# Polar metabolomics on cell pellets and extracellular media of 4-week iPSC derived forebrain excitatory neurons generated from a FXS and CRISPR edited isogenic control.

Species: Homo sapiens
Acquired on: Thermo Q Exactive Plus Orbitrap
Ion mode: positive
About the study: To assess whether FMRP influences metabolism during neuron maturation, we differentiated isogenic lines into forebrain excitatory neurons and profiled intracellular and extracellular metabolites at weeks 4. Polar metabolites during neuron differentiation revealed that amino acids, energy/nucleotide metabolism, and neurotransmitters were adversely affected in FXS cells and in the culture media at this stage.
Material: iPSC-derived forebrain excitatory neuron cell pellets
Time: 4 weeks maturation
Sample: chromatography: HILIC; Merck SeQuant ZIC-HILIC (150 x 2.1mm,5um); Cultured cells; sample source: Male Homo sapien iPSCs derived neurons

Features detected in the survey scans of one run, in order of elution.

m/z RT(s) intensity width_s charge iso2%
148.097 413 3.1e5 43 - -
101.108 413 2.9e5 50 - -
153.139 413 2.3e5 21 - -
172.116 413 2.1e5 53 - -
182.165 413 1.6e5 39 - -
102.067 413 1.5e5 33 - -
169.134 413 1.0e5 40 - -
708.510 413 8.5e4 24 - -
146.165 415 5.4e5 83 - -
162.125 415 2.9e5 20 - -
200.027 415 1.9e5 10 - -
343.189 415 1.3e5 7 - -
183.078 415 1.3e5 16 - -
124.041 415 1.2e5 16 - -
219.059 415 9.7e4 13 - -
220.925 415 9.2e4 13 - -
156.991 415 8.8e4 11 - -
269.211 415 6.7e4 17 - -
144.982 416 5.3e5 26 - -
139.018 416 4.5e5 27 - -
89.108 416 3.2e5 19 - -
146.980 416 2.5e5 17 - -
333.169 416 1.7e5 9 - -
162.091 416 1.6e5 17 - -
183.149 416 1.3e5 26 - -
165.113 416 1.2e5 41 - -
154.990 416 1.1e5 16 - -
123.092 416 9.2e4 41 - -
180.044 416 9.2e4 11 - -
168.946 416 7.9e4 7 - -
184.133 416 7.7e4 34 - -
101.060 416 7.4e4 37 - -
180.113 416 7.1e4 14 - -
160.133 416 6.2e4 17 - -
200.237 416 5.9e4 19 - -
133.097 416 5.8e4 36 - -
128.954 418 1.1e6 11 - -
162.118 418 8.4e5 14 - -
162.047 418 1.8e5 13 - -
134.071 418 1.4e5 43 - -
146.122 418 1.3e5 19 - -
237.196 418 9.9e4 27 - -
180.102 418 7.7e4 39 - -
133.076 418 7.0e4 21 - -
132.056 418 6.8e4 31 - -
154.123 418 6.8e4 26 - -
212.165 418 6.4e4 17 - -
142.159 418 6.0e4 9 - -
163.110 419 5.8e5 19 - -
144.928 419 2.5e5 13 - -
416.373 419 2.4e5 24 - -
158.165 419 1.5e5 26 - -
142.948 419 1.1e5 30 - -
122.060 419 8.8e4 36 - -
274.187 419 8.3e4 10 - -
186.944 419 7.9e4 9 - -
453.343 419 7.4e4 34 - -
243.109 419 6.0e4 17 - -
185.128 419 5.4e4 13 - -
164.067 421 5.5e5 31 1 17
206.139 421 1.6e5 29 - -
155.107 421 1.0e5 21 - -
340.259 421 9.9e4 26 - -
150.113 421 8.2e4 21 - -
141.051 421 8.1e4 9 - -
85.029 421 7.5e4 11 - -
187.098 421 7.5e4 29 - -
184.108 421 7.2e4 13 - -
198.128 421 6.3e4 21 - -
122.007 421 5.8e4 9 - -
177.077 421 5.7e4 27 - -
73.077 422 1.1e6 14 - -
123.041 422 9.2e5 26 1 -
102.128 422 6.5e5 31 - -
102.092 422 5.5e5 21 - -
194.118 422 3.0e5 57 - -
103.039 422 2.4e5 17 - -
128.082 422 2.0e5 34 - -
428.275 422 1.9e5 24 - -
97.992 422 1.3e5 21 - -
248.124 422 9.8e4 29 - -
96.056 422 8.3e4 34 - -
181.009 422 8.1e4 9 - -
592.300 422 7.7e4 14 - -
302.196 422 6.3e4 11 - -
162.128 423 2.0e5 10 - -
146.112 423 2.0e5 20 - -
162.134 423 1.9e5 17 - -
137.071 423 1.5e5 46 - -
163.075 423 1.4e5 27 - -
115.095 423 8.8e4 37 - -
144.077 423 8.2e4 20 - -
152.107 423 6.5e4 16 - -
234.185 423 6.2e4 19 - -
147.115 423 5.5e4 6 - -
183.088 423 5.4e4 14 - -
284.197 425 2.6e5 13 - -
176.092 425 2.4e5 16 - -
339.264 425 1.2e5 13 - -
292.036 425 7.6e4 7 - -
121.975 425 6.4e4 6 - -
174.112 425 6.2e4 14 - -
115.123 426 1.1e6 11 - -
80.948 426 2.9e5 30 - -
385.129 426 2.9e5 10 - -
89.080 426 2.5e5 53 - -
190.108 426 2.4e5 29 - -
164.093 426 1.4e5 29 - -
126.895 426 9.7e4 17 - -
96.922 426 9.7e4 23 - -
213.160 426 9.5e4 36 - -
313.176 426 8.2e4 37 - -
228.196 426 8.0e4 23 - -
155.093 426 7.6e4 40 - -
276.196 428 9.9e5 31 1 -
213.123 428 6.0e5 16 - -
188.035 428 5.4e5 9 - -
244.129 428 4.5e5 14 - -
210.017 428 2.6e5 10 - -
252.144 428 2.4e5 34 - -
172.097 428 1.9e5 50 - -
212.084 428 1.4e5 10 - -
277.089 428 1.3e5 17 - -
82.945 428 1.3e5 29 - -
101.035 428 9.5e4 34 - -
131.082 428 8.8e4 37 - -
140.107 428 8.7e4 21 - -
257.153 428 6.7e4 9 - -
172.067 428 6.2e4 6 - -
267.174 429 4.6e5 27 - -
291.022 429 1.5e5 7 - -
145.134 429 1.4e5 44 - -
124.898 429 1.0e5 13 - -
75.027 429 8.5e4 6 - -
175.108 429 8.4e4 23 - -
179.154 429 8.2e4 24 - -
186.113 429 8.1e4 40 - -
161.096 429 8.1e4 40 - -
149.027 431 6.6e5 9 - -
247.129 431 4.8e5 13 - -
205.068 431 4.6e5 10 - -
300.165 431 2.4e5 11 - -
150.128 431 2.3e5 24 - -
101.017 431 1.8e5 11 - -
219.098 431 1.7e5 10 - -
218.102 431 1.7e5 31 - -
212.105 431 1.6e5 17 - -
182.033 431 1.3e5 31 - -
146.093 431 1.1e5 24 - -
202.071 431 1.0e5 23 - -
171.070 431 9.8e4 9 - -
74.024 431 8.8e4 9 - -
154.134 431 7.6e4 16 - -
184.030 431 6.9e4 16 - -
115.123 432 9.3e5 21 - -
203.103 432 3.7e5 11 - -
85.077 432 3.6e5 60 - -
127.050 432 3.3e5 14 - -
269.040 432 2.4e5 11 - -
138.103 432 2.1e5 26 - -
175.098 432 1.8e5 51 - -
89.071 432 1.3e5 47 - -
181.061 432 8.3e4 11 - -
344.091 432 6.9e4 6 - -
123.075 432 6.4e4 20 - -
206.067 432 6.3e4 13 - -
189.113 432 6.2e4 20 - -
112.040 432 5.8e4 17 - -
234.149 432 5.4e4 11 - -
200.165 432 5.2e4 11 - -
98.072 433 1.1e6 41 1 -
247.058 433 1.1e6 10 1 -
73.077 433 1.0e6 10 - -
124.087 433 9.2e5 48 - -
116.107 433 3.0e5 40 - -
149.071 433 1.7e5 47 - -
173.021 433 9.6e4 7 - -
235.092 433 9.1e4 7 - -
180.087 433 8.8e4 11 - -
103.076 433 7.1e4 29 - -
192.087 433 6.8e4 17 - -
130.098 433 6.5e4 10 - -
207.098 433 6.3e4 13 - -
292.116 433 6.3e4 6 - -
197.103 433 4.8e4 17 - -
141.085 433 4.3e4 14 - -
239.106 435 6.2e5 27 - -
209.139 435 6.8e4 11 - -
207.124 435 6.5e4 7 - -
180.113 435 6.5e4 16 - -
195.088 435 6.2e4 16 - -
205.108 435 5.5e4 16 - -
276.144 436 5.7e5 13 1 -
294.118 436 4.5e5 13 1 -
158.097 436 3.3e5 53 - -
112.051 436 1.8e5 54 - -
98.985 436 1.2e5 10 - -
169.074 436 1.1e5 6 - -
140.011 436 9.3e4 11 - -
205.097 436 8.2e4 26 - -
